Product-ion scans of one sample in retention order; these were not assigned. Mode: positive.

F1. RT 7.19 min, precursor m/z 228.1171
above 25% of base peak:
228.118
5-25%:
97.063, 109.101, 141.934, 145.926, 145.960, 168.074, 184.205

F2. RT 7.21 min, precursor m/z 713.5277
above 25% of base peak:
115.112, 173.154, 231.198
5-25%:
116.118, 117.091, 133.110, 158.114, 174.157, 175.133, 177.117, 228.123, 233.074, 233.178, 289.237, 291.224, 347.281, 348.278, 426.313, 577.333, 589.428, 710.447
below 5%:
367.278

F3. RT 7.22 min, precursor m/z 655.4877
above 25% of base peak:
133.086, 459.277, 460.277
5-25%:
117.060, 131.081, 131.106, 134.091, 134.116, 177.112, 191.124, 221.142, 223.158, 265.161, 310.303, 356.067, 367.237, 461.292, 473.136, 503.880, 577.344, 653.407, 653.450

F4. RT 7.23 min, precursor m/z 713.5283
above 25% of base peak:
115.113, 173.152, 231.195, 289.241, 589.430
5-25%:
117.091, 133.085, 173.192, 174.159, 175.133, 215.200, 228.164, 229.212, 233.179, 405.322, 509.278, 509.299, 541.396, 590.439, 633.466, 634.464, 711.446

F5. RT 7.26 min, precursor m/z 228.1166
above 25% of base peak:
85.102, 95.084, 211.101, 211.125, 211.171

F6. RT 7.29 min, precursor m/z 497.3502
above 25% of base peak:
283.174
5-25%:
89.060, 133.086, 177.113, 284.179, 479.397, 480.393, 497.356
below 5%:
191.127, 195.123, 283.225, 495.337

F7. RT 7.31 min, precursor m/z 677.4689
above 25% of base peak:
677.478
5-25%:
155.100, 200.176, 228.123, 232.983, 300.721, 305.254, 323.107, 341.204, 343.199, 356.201, 363.192, 371.149, 375.159, 423.274, 472.312, 484.761, 607.403, 611.345, 632.448, 674.436, 675.457

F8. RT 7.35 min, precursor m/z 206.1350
above 25% of base peak:
206.138
5-25%:
158.117, 170.114, 188.127
below 5%:
102.057, 103.074, 114.993, 131.072, 143.111, 189.028, 189.130

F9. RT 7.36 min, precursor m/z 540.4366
above 25% of base peak:
523.420, 524.420
5-25%:
113.134, 127.149, 133.085, 177.111, 205.145, 282.290, 285.275, 327.199, 417.236, 479.400, 497.359, 498.362, 525.423, 537.622, 538.444, 538.607
below 5%:
117.087, 131.072, 455.342, 514.370

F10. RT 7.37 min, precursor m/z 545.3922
above 25% of base peak:
81.032, 89.060, 117.055, 131.132, 133.084, 178.112, 184.980, 185.184, 213.097, 213.109, 263.039, 298.341, 359.200, 431.231, 461.076, 461.270, 481.320, 485.355, 487.298, 505.379, 507.280, 527.413

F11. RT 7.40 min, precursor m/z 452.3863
above 25% of base peak:
435.368, 436.371
5-25%:
133.085, 178.173, 239.146, 285.282, 452.392
below 5%:
89.063, 127.111, 157.124, 177.158, 179.142, 240.154, 311.122, 410.180, 416.286

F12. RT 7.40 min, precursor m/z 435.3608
above 25% of base peak:
89.062, 89.080, 111.125, 117.092, 133.087, 155.184, 158.123, 177.110, 184.034, 195.120, 197.226, 205.071, 223.074, 228.120, 239.147, 259.260, 285.291, 306.118, 314.964, 321.136, 392.304
5-25%:
176.976

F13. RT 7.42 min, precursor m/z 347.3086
above 25% of base peak:
151.095, 259.241, 305.247
5-25%:
89.062, 109.098, 123.117, 133.086, 177.164, 189.161, 260.246, 287.235, 306.252
below 5%:
95.085, 121.099, 125.132, 127.147, 161.141, 178.159, 218.193, 227.174, 307.205, 308.287

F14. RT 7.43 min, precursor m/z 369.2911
above 25% of base peak:
369.296
5-25%:
327.230
below 5%:
153.097, 328.235, 345.239, 346.247, 346.264, 367.285

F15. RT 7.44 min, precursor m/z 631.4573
above 25% of base peak:
327.229, 368.254
5-25%:
328.233, 345.240, 369.260
below 5%:
329.239, 346.244

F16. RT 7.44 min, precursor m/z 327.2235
above 25% of base peak:
325.274
below 5%:
95.085, 192.136, 213.075, 231.110, 291.270, 311.282, 312.293, 315.981, 325.220

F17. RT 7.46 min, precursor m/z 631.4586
above 25% of base peak:
327.229
5-25%:
328.230, 345.241, 368.254, 369.255, 628.421
below 5%:
346.251

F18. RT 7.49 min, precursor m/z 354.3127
above 25% of base peak:
228.123, 313.289, 331.306, 332.302
5-25%:
99.064, 111.065, 128.102, 141.109, 144.082, 147.079, 225.228, 310.150, 314.302, 315.305, 325.205, 332.329, 350.326, 352.277
below 5%:
117.058

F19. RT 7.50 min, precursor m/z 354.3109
above 25% of base peak:
313.296, 331.298, 332.301, 354.315
5-25%:
87.026, 99.062, 111.064, 113.078, 115.056, 131.089, 228.101, 258.188, 293.256, 295.280, 297.858, 310.344, 311.266, 320.024, 333.302, 335.295, 336.305
below 5%:
261.217

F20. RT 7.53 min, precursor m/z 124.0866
above 25% of base peak:
124.087
5-25%:
123.092

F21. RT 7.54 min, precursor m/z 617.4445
above 25% of base peak:
90.061, 103.040, 146.070, 162.910, 177.107, 209.112, 214.113, 229.188, 271.216, 275.245, 291.222, 295.279, 352.941, 373.315, 392.195, 404.377, 435.273, 493.371, 546.356, 573.165, 606.391, 615.462

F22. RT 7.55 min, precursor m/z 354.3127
above 25% of base peak:
313.301, 331.301, 332.306
5-25%:
99.063, 101.041, 113.080, 127.071, 127.092, 129.071, 154.107, 172.111, 289.257, 294.288, 295.273, 296.283, 308.199, 337.211, 349.321, 351.204, 352.226, 352.272
below 5%:
332.057

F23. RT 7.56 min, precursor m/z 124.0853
above 25% of base peak:
124.088
5-25%:
123.091
below 5%:
124.401

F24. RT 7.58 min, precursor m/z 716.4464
above 25% of base peak:
177.112, 215.088, 657.396, 683.398, 691.433, 713.980, 714.483, 714.560
5-25%:
132.109, 159.121, 247.202, 256.110, 260.058, 273.241, 465.268, 499.380, 549.345, 552.314, 581.308, 604.351, 637.004, 714.136

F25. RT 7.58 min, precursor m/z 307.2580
above 25% of base peak:
307.261
5-25%:
81.069, 89.063, 95.088, 98.983, 109.100, 110.106, 111.118, 123.116, 175.135, 180.874, 201.159, 229.207, 251.205, 260.245, 262.247, 271.231, 305.150
below 5%:
272.277

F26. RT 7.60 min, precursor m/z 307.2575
above 25% of base peak:
95.085, 95.097, 109.100, 121.103, 122.105, 147.115, 168.007, 187.142, 191.182, 209.156, 219.181, 236.178, 238.185, 247.208, 258.867, 259.245, 261.260, 291.268

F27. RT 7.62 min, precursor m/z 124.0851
above 25% of base peak:
124.086
5-25%:
113.962, 115.968

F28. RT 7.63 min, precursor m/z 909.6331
above 25% of base peak:
909.646
below 5%:
204.166, 272.112, 309.200, 379.018, 428.305, 529.275, 573.298, 617.204, 628.414, 629.418, 644.858, 650.417, 672.442, 766.254, 844.046, 872.642, 884.762, 902.219, 906.607, 906.710, 907.614

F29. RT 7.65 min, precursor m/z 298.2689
above 25% of base peak:
239.237, 257.248
5-25%:
80.948, 81.070, 89.062, 97.104, 137.132, 149.131, 258.246
below 5%:
98.105, 101.068, 103.077, 123.117, 125.131, 185.116, 189.125, 221.220, 222.249, 240.238, 275.251, 276.274, 278.869

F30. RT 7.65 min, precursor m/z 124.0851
above 25% of base peak:
124.086
5-25%:
123.097, 123.117, 124.035, 124.054

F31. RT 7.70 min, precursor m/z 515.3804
above 25% of base peak:
85.102, 89.062, 104.079, 117.091, 125.131, 133.087, 155.101, 175.099, 175.134, 177.116, 210.108, 266.161, 287.249, 311.216, 326.200, 372.708, 400.734, 401.355, 410.424, 473.235, 513.362, 513.398

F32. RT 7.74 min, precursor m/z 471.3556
above 25% of base peak:
85.091, 153.088, 161.126, 169.196, 171.171, 175.107, 215.189, 219.175, 226.210, 235.167, 261.227, 262.215, 263.229, 300.028, 353.266, 373.247, 469.362
5-25%:
257.156, 444.449

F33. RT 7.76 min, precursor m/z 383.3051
above 25% of base peak:
383.310
5-25%:
171.030, 248.067, 259.204, 338.339, 341.185, 381.055, 381.324
below 5%:
173.011, 177.161, 195.068, 200.997, 205.019, 229.124, 255.058, 303.064, 336.170, 339.183, 339.325, 341.246, 342.190, 343.178

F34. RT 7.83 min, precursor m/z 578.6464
above 25% of base peak:
125.137, 161.205, 198.860, 199.100, 216.205, 233.171, 261.210, 289.915, 293.191, 296.323, 320.008, 326.383, 422.013, 431.277, 451.801, 504.129, 522.591, 573.313, 575.374, 575.870, 576.456, 576.882

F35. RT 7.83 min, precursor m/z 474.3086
above 25% of base peak:
97.100, 114.137, 119.000, 121.015, 145.082, 178.975, 191.130, 196.866, 215.985, 229.205, 239.109, 239.891, 257.225, 289.224, 297.856, 322.013, 414.679, 427.186, 472.240, 472.338, 472.431, 474.316

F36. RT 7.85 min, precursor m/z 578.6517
above 25% of base peak:
578.660
5-25%:
99.081, 326.373, 576.906
below 5%:
143.110, 174.119, 205.144, 227.221, 229.213, 234.007, 298.346, 299.346, 309.206, 357.971, 365.135, 389.253, 465.027, 485.367, 488.319, 534.168, 559.693, 575.383

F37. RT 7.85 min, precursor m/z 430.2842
above 25% of base peak:
83.091, 95.085, 96.072, 96.089, 111.080, 111.108, 137.136, 161.128, 163.145, 166.181, 187.151, 189.168, 191.181, 192.185, 201.170, 207.169, 219.198, 228.129, 413.114, 420.306, 427.402, 428.397

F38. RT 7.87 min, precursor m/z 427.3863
above 25% of base peak:
95.088, 97.098, 107.085, 140.906, 149.135, 163.150, 177.166, 187.148, 189.162, 191.177, 202.174, 205.197, 209.187, 217.191, 219.210, 220.208, 221.195, 409.380, 410.382
5-25%:
135.120, 174.133, 179.150

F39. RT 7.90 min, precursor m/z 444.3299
above 25% of base peak:
117.090, 175.133
5-25%:
95.085, 100.074, 101.094, 115.076, 115.112, 118.094, 173.128, 173.161, 176.133, 233.172, 283.214, 284.820, 291.210, 292.240, 326.045, 350.260, 367.274, 424.373, 425.308, 442.375

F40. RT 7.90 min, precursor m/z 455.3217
above 25% of base peak:
81.031, 115.112, 117.089, 173.152, 453.518
5-25%:
113.131, 115.138, 116.116, 117.116, 153.002, 214.158, 232.197, 261.207, 272.201, 273.205, 289.239, 291.216, 307.259, 347.278, 370.262, 387.269, 452.518

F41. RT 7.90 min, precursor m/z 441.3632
above 25% of base peak:
115.113, 117.091, 147.126, 173.153, 175.139, 184.891, 199.896, 231.213, 232.185, 233.176, 233.217, 241.200, 359.169, 407.184, 423.372
5-25%:
186.990, 235.205, 273.220, 303.284, 326.731, 343.297, 390.207

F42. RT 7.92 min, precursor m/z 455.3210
above 25% of base peak:
81.032, 115.113, 173.154, 214.156, 231.195, 452.517, 453.518
5-25%:
82.032, 155.056, 156.144, 159.139, 185.140, 215.126, 233.175, 243.178, 261.138, 289.233, 371.243, 372.250, 387.268, 427.299, 429.276

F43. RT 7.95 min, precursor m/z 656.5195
above 25% of base peak:
117.091, 117.133, 131.996, 145.125, 161.114, 169.197, 175.125, 177.162, 227.120, 268.272, 278.167, 291.212, 313.317, 316.285, 319.004, 515.004, 589.857, 616.184, 639.515, 651.919, 653.467, 653.764

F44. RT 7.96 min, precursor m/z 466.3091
above 25% of base peak:
81.033, 98.974, 117.091, 177.126, 182.946, 183.050, 226.213, 228.085, 228.257, 281.107, 283.047, 287.268, 289.213, 293.218, 350.893, 384.200, 440.848, 458.879, 463.303, 464.111, 464.299, 464.508

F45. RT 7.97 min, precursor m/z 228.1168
above 25% of base peak:
228.119
5-25%:
137.957
below 5%:
132.257

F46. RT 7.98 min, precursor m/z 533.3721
above 25% of base peak:
407.238, 447.267, 473.328, 530.410, 531.355, 531.421
5-25%:
127.144, 158.022, 163.133, 177.143, 179.084, 256.163, 279.046, 285.007, 300.192, 303.832, 385.210, 416.944, 453.786, 488.340, 495.215, 519.314

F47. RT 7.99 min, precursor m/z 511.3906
above 25% of base peak:
103.075, 163.115, 261.222, 508.585, 509.805
5-25%:
117.090, 121.098, 145.123, 150.102, 158.119, 161.116, 165.110, 193.129, 233.156, 251.191, 255.934, 298.816, 319.231, 319.263, 323.048, 485.818, 491.252

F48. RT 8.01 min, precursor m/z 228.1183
above 25% of base peak:
228.116
5-25%:
141.942
below 5%:
102.544

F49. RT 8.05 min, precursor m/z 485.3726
above 25% of base peak:
485.379
5-25%:
97.100, 115.111, 231.208, 251.187
below 5%:
81.030, 117.111, 179.098, 236.022, 263.045, 266.931, 277.820, 307.155, 311.206, 330.201, 388.787, 421.315, 431.285, 453.326, 482.789, 483.319, 483.376

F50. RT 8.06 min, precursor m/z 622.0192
above 25% of base peak:
619.425, 622.020
5-25%:
102.063, 115.075, 186.993, 191.966, 229.210, 229.956, 267.948, 290.932, 300.235, 413.977, 416.960, 431.273, 455.299, 473.328, 477.996, 522.318, 523.386, 540.011, 619.915, 620.403

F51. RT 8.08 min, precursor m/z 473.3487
above 25% of base peak:
115.112, 117.092, 175.137, 233.177
5-25%:
100.081, 115.075, 158.127, 173.157, 177.162, 203.089, 228.121, 231.173, 234.175, 235.210, 260.234, 289.005, 292.218, 369.248, 371.985, 407.338, 423.330, 453.023

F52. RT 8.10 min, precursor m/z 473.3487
above 25% of base peak:
115.111, 117.092, 175.131, 233.175
5-25%:
83.086, 101.094, 118.092, 131.113, 173.150, 196.861, 231.152, 231.196, 232.184, 234.178, 291.215, 309.225, 310.239, 347.242, 349.264
below 5%:
115.076, 176.132, 198.928

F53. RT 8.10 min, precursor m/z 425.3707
above 25% of base peak:
95.085, 107.083, 109.102, 109.124, 121.101, 124.118, 137.096, 149.136, 159.116, 163.148, 173.141, 187.151, 208.217, 213.161, 219.172, 219.207, 221.200, 231.158, 232.183, 367.343, 401.843, 407.372

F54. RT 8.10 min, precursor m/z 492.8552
above 25% of base peak:
115.113, 173.156, 244.171, 289.234, 373.285, 485.376
5-25%:
89.063, 113.134, 206.142, 214.157, 249.216, 255.155, 256.820, 265.162, 285.865, 333.187, 369.259, 415.283, 422.840, 427.300, 471.077, 484.844

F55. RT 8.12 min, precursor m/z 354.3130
above 25% of base peak:
331.303, 354.315
5-25%:
87.063, 99.063, 101.043, 113.077, 211.191, 295.280, 313.294, 314.306, 332.304, 333.304
below 5%:
82.943, 85.045, 97.047, 97.104, 144.085, 145.110, 148.088, 245.220, 275.244, 337.311

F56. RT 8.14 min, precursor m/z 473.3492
above 25% of base peak:
115.112, 117.092, 173.153, 175.134
5-25%:
101.098, 115.073, 116.117, 133.087, 173.114, 233.175, 234.180, 291.216, 292.217, 367.270
below 5%:
99.082, 176.137, 189.064, 286.089, 349.263, 413.311, 453.427, 473.343

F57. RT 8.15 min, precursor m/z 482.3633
above 25% of base peak:
115.112, 117.092, 173.155, 231.194
5-25%:
81.030, 101.097, 102.100, 116.118, 117.120, 174.158, 175.134, 272.210, 289.240, 307.247, 321.981, 347.282, 371.245, 387.274, 429.275, 429.307, 480.555, 480.838

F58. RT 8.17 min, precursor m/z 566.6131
above 25% of base peak:
261.222, 298.343, 310.318, 564.641
5-25%:
95.050, 97.082, 127.149, 175.109, 177.128, 192.121, 193.123, 228.130, 251.191, 262.222, 282.272, 296.338, 314.354, 319.266, 345.023, 427.257, 503.130, 559.423

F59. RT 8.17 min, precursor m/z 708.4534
above 25% of base peak:
384.244, 463.259, 550.371, 601.439, 671.765, 705.506, 706.483, 708.460
5-25%:
103.077, 125.131, 255.153, 271.262, 325.980, 347.827, 385.371, 389.203, 405.106, 519.322, 523.915, 649.471, 687.124, 705.387

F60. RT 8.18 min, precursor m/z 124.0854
above 25% of base peak:
124.086
5-25%:
123.094
below 5%:
122.969, 123.976, 124.032, 124.118

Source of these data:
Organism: Homo sapiens
Acquired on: maXis
Preparation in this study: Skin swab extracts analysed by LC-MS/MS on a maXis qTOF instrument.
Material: skin swab extract
Title: skin swabs
